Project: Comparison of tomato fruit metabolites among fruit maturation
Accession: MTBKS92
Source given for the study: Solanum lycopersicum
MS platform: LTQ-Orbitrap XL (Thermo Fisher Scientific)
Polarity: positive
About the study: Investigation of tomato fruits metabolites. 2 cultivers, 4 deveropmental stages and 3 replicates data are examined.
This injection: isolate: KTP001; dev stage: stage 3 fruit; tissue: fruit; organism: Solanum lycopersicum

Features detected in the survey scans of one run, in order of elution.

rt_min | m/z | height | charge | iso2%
74.23 | 199.292 | 5.5e4 | - | -
74.23 | 327.156 | 3.8e4 | - | -
74.26 | 578.280 | 3.7e4 | - | -
74.30 | 235.188 | 4.3e4 | - | -
74.30 | 378.045 | 3.2e4 | - | -
74.36 | 327.143 | 3.5e4 | - | -
74.39 | 327.137 | 3.6e4 | - | -
74.52 | 235.176 | 7.3e4 | - | -
74.55 | 327.149 | 3.5e4 | - | -
74.62 | 327.160 | 3.6e4 | - | -
74.78 | 818.412 | 3.8e4 | - | -
74.78 | 199.295 | 3.7e4 | - | -
75.04 | 327.160 | 5.5e4 | - | -
75.04 | 103.095 | 5.2e4 | - | -
75.04 | 578.178 | 3.4e4 | - | -
75.24 | 199.292 | 5.4e4 | - | -
75.24 | 578.220 | 3.8e4 | - | -
75.37 | 235.176 | 8.4e4 | - | -
75.50 | 199.291 | 4.2e4 | - | -
75.50 | 235.189 | 3.2e4 | - | -
75.56 | 327.145 | 3.8e4 | - | -
75.56 | 577.892 | 3.3e4 | - | -
75.76 | 540.947 | 4.3e4 | - | -
75.82 | 235.176 | 8.2e4 | - | -
75.82 | 327.137 | 3.4e4 | - | -
75.92 | 235.187 | 3.7e4 | - | -
76.02 | 130.050 | 2.4e5 | - | -
76.02 | 199.291 | 5.4e4 | - | -
76.02 | 327.132 | 4.4e4 | - | -
76.05 | 327.146 | 3.6e4 | - | -
76.18 | 540.612 | 5.6e4 | - | -
76.21 | 235.185 | 8.9e4 | - | -
76.31 | 195.088 | 5.7e4 | - | -
76.37 | 199.293 | 3.8e4 | - | -
76.37 | 578.011 | 3.3e4 | - | -
76.54 | 540.612 | 5.7e4 | - | -
76.57 | 702.214 | 6.0e4 | 1 | 27
76.70 | 235.187 | 4.3e4 | - | -
76.73 | 535.271 | 3.7e4 | - | -
76.83 | 199.287 | 4.1e4 | - | -
